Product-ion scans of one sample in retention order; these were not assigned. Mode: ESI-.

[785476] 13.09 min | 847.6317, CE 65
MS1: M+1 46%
<Mz>168.038 169.040</Mz>
<int>100 5</int>

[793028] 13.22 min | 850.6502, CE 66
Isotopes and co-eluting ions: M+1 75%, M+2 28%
<Mz>168.039 169.039 170.046 800.666</Mz>
<int>100 12 3 3</int>

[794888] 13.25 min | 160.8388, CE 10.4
<Mz>142.989 116.995 118.984 116.010</Mz>
<int>100 49 31 26</int>

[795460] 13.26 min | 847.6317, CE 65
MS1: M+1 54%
<Mz>168.038 169.042</Mz>
<int>100 3</int>

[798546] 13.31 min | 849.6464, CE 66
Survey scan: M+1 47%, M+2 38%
<Mz>168.039 169.042</Mz>
<int>100 5</int>

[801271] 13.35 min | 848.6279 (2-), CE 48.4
<Mz>168.039 799.656 800.657 798.648 169.042 797.639 305.244 801.663</Mz>
<int>100 35 14 9 5 4 4 4</int>

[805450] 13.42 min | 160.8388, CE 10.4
<Mz>160.840 118.029 158.832 116.993 142.993 121.009</Mz>
<int>100 18 8 3 3 2</int>

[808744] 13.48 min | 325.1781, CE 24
<Mz>325.178 183.006 304.976 184.015 149.090 306.970 190.987 238.044 240.987 238.985 242.961 280.993 256.967 192.987 244.984 239.032 142.960 197.020</Mz>
<int>100 45 14 13 11 10 9 8 7 6 6 5 5 5 5 5 5 4</int>

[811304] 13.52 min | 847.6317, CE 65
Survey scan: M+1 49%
<Mz>168.038 169.040</Mz>
<int>100 3</int>

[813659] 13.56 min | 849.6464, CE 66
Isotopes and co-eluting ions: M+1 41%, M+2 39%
<Mz>168.039 169.042 154.985</Mz>
<int>100 7 3</int>

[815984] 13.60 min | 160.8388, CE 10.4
<Mz>160.840 116.929 103.000</Mz>
<int>100 14 12</int>

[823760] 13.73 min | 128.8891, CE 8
<Mz>128.887 102.999</Mz>
<int>100 32</int>

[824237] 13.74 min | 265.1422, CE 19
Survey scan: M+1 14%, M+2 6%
<Mz>265.140 216.977 178.988 121.025 148.860 190.981 204.983 146.866 164.977 244.961 244.981 196.996 185.866 220.982 226.987 229.885 214.988 189.965</Mz>
<int>100 24 24 18 15 14 14 13 11 10 9 9 9 8 8 8 8 8</int>

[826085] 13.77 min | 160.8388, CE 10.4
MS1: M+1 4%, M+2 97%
<Mz>160.839 118.029 142.990</Mz>
<int>100 5 1</int>

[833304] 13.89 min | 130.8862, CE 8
<Mz>130.885 104.993 115.916 104.978</Mz>
<int>100 13 12 10</int>

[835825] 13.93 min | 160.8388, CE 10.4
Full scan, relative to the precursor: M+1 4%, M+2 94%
<Mz>160.838 121.005 118.030</Mz>
<int>100 24 13</int>

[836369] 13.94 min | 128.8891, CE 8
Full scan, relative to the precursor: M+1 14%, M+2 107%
<Mz>128.890 110.997</Mz>
<int>100 10</int>

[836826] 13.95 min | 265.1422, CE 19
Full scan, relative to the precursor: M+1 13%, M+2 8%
<Mz>265.138 216.982 178.992 148.861 146.861 244.998 116.994 206.987 162.975 246.998 224.997 244.974 197.985 191.999 114.996 195.011 195.051 108.976</Mz>
<int>100 36 28 28 25 19 16 15 11 11 9 9 8 7 7 7 7 7</int>

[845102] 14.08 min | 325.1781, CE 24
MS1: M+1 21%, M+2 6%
<Mz>325.177 183.007 184.014 238.050 306.977 242.983 304.976 198.033 284.973 185.016 216.980 240.980 176.001 286.990 152.993 175.987 170.001 125.861</Mz>
<int>100 36 16 14 10 10 7 6 6 6 6 6 5 5 5 5 5 5</int>

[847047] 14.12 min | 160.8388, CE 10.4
<Mz>160.839 141.987 106.851</Mz>
<int>100 5 3</int>

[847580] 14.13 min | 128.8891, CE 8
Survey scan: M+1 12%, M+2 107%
<Mz>128.891 128.995</Mz>
<int>100 16</int>

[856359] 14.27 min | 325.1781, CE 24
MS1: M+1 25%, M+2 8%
<Mz>325.177 183.007 184.012 242.984 304.983 306.975 238.048 258.975 278.982 284.994 244.998 284.971 149.086 242.949 216.979 227.038 169.998 240.981</Mz>
<int>100 57 21 16 12 10 9 7 7 7 7 6 6 6 6 6 5 5</int>

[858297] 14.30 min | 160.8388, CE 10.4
<Mz>160.838 118.021 144.149</Mz>
<int>100 19 2</int>

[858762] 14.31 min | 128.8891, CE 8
<Mz>128.889 128.994 129.026</Mz>
<int>100 76 23</int>

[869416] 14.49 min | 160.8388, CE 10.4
<Mz>160.838 125.862 129.859 142.993 127.872 143.998</Mz>
<int>100 8 7 7 7 6</int>

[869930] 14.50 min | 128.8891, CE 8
<Mz>128.888 113.844</Mz>
<int>100 8</int>

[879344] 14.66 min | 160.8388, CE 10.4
<Mz>160.839 133.383 132.973 120.910</Mz>
<int>100 18 12 4</int>

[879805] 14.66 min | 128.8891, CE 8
<Mz>128.890 128.990 129.025</Mz>
<int>100 22 6</int>

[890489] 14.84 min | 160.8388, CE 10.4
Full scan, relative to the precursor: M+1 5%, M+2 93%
<Mz>160.836 122.007</Mz>
<int>100 6</int>

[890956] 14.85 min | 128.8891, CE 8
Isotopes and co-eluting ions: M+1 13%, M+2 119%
<Mz>128.891 128.993 128.977</Mz>
<int>100 16 11</int>

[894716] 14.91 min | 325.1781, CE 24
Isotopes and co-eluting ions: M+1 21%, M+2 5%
<Mz>325.178 183.006 304.979 240.982 242.982 278.981 185.020 184.016 306.977 199.029 216.982 265.139 308.975 256.980 266.987 304.951 149.089 152.994</Mz>
<int>100 40 13 12 9 9 8 7 7 6 5 5 5 5 5 5 5 4</int>

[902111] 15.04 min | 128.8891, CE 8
<Mz>128.885 100.929</Mz>
<int>100 10</int>

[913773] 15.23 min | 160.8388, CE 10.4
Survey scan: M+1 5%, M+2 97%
<Mz>160.840 120.933</Mz>
<int>100 11</int>

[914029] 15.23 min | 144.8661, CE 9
<Mz>144.864 104.990 118.988</Mz>
<int>100 29 6</int>

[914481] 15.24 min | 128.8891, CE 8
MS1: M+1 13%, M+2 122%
<Mz>128.888 128.991</Mz>
<int>100 69</int>

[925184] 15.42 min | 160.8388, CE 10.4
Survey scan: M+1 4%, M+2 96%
<Mz>160.836 116.919 118.025 114.999</Mz>
<int>100 17 14 7</int>

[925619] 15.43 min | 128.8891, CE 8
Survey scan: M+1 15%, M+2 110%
<Mz>128.889 101.018</Mz>
<int>100 6</int>

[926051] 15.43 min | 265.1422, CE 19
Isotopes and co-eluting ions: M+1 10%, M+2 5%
<Mz>265.143 216.984 226.993 198.995 244.996 178.976 246.983 121.027 247.013 184.972 122.032 187.843 148.981 217.981 146.864 180.987 222.995 202.994</Mz>
<int>100 38 19 14 14 13 11 11 9 9 9 8 8 8 8 8 8 8</int>

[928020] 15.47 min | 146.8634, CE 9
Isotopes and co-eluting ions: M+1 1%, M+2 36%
<Mz>146.861 121.028</Mz>
<int>100 26</int>

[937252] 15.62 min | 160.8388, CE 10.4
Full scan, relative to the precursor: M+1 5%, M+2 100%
<Mz>160.840 160.817 161.334</Mz>
<int>100 24 5</int>

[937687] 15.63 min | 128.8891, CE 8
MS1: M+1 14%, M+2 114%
<Mz>128.889 114.003</Mz>
<int>100 10</int>

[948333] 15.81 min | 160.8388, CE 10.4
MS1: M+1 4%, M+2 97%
<Mz>160.837 143.000 118.025 113.813</Mz>
<int>100 12 6 2</int>

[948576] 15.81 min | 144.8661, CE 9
<Mz>144.866 104.993 104.971 102.036</Mz>
<int>100 26 13 10</int>

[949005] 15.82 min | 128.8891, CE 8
<Mz>128.890 128.993 128.859 129.082 128.933</Mz>
<int>100 44 28 4 2</int>

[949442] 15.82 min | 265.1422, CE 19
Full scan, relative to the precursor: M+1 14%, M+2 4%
<Mz>265.139 148.862 216.984 194.984 116.991 244.982 248.996 214.990 147.007 178.984 246.997 204.981 244.998 146.863 132.986 156.986 185.863 145.994</Mz>
<int>100 25 25 25 24 22 16 15 15 14 13 13 11 10 8 8 8 7</int>

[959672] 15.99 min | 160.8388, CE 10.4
<Mz>160.837 110.987 120.008</Mz>
<int>100 11 6</int>

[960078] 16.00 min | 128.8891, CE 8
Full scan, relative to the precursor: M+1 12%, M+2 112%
<Mz>128.887 102.996 112.941 102.129</Mz>
<int>100 9 7 5</int>

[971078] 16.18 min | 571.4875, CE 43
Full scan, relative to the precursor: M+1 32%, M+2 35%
<Mz>146.861 354.004 288.985 130.883 310.978 446.969 290.996 162.835 389.983 111.080 130.990 222.793 176.995 159.841 359.971 374.973 236.968 384.982</Mz>
<int>100 91 87 85 83 80 79 71 71 71 68 67 66 66 65 63 61 60</int>

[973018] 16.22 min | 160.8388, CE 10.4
<Mz>102.989 100.095 114.991</Mz>
<int>100 69 39</int>

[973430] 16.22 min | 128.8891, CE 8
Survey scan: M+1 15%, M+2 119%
<Mz>128.888 128.981 129.329</Mz>
<int>100 8 4</int>

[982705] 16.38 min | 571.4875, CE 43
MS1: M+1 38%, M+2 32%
<Mz>340.980 144.868 242.979 264.989 484.972 365.002 345.964 192.985 334.935 288.985 380.981 218.983 314.985 158.977 326.978 148.858 434.979 318.979</Mz>
<int>100 99 96 81 80 71 70 70 68 68 67 67 67 67 63 63 62 61</int>

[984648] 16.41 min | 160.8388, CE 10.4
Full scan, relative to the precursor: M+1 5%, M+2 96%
<Mz>160.838 129.849</Mz>
<int>100 29</int>

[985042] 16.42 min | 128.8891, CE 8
<Mz>128.889 129.012</Mz>
<int>100 5</int>

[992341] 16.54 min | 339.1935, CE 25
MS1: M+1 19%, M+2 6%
<Mz>339.193 183.008 254.978 184.016 192.986 290.982 178.993 185.002 218.989 278.987 216.987 288.987 252.965 119.045 183.983 208.996 241.003 212.971</Mz>
<int>100 48 13 10 7 7 6 6 5 5 4 4 4 4 4 4 4 4</int>

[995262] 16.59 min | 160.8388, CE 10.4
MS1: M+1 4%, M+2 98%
<Mz>160.838 142.988 116.908 119.010</Mz>
<int>100 25 16 15</int>

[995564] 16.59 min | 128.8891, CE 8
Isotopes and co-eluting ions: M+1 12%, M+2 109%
<Mz>128.890 128.880 128.962 129.147 128.937</Mz>
<int>100 58 17 6 5</int>

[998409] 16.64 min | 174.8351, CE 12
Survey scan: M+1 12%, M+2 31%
<Mz>174.839 128.994 111.002 146.897 159.032 121.026 141.863 115.014 127.000 137.873 130.965 162.003 113.000 141.839 138.918 128.977 125.006 148.971</Mz>
<int>100 56 37 37 35 27 27 23 23 17 15 14 13 12 11 8 8 7</int>

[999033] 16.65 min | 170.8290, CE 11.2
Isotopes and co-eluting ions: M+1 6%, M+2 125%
<Mz>170.830 102.997 104.992 102.966 128.862 142.992 126.897 132.986 107.010 152.992 120.990 110.976 124.999 126.866 106.985 127.881 105.993 125.895</Mz>
<int>100 72 51 48 42 41 36 34 32 30 27 25 24 18 17 16 13 12</int>

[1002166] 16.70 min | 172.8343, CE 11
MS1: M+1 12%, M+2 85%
<Mz>172.835 146.016 126.994 138.920 130.950 105.999 111.057</Mz>
<int>100 38 32 26 10 8 7</int>

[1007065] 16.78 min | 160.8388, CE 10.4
<Mz>160.835 118.022 119.014 116.896 117.000</Mz>
<int>100 17 16 12 8</int>

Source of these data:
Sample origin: Homo sapiens
Mass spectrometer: Agilent 6550 QTOF
Clinical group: unexplained infertility
Method: RPLC negative mode
Material: follicular fluid
Run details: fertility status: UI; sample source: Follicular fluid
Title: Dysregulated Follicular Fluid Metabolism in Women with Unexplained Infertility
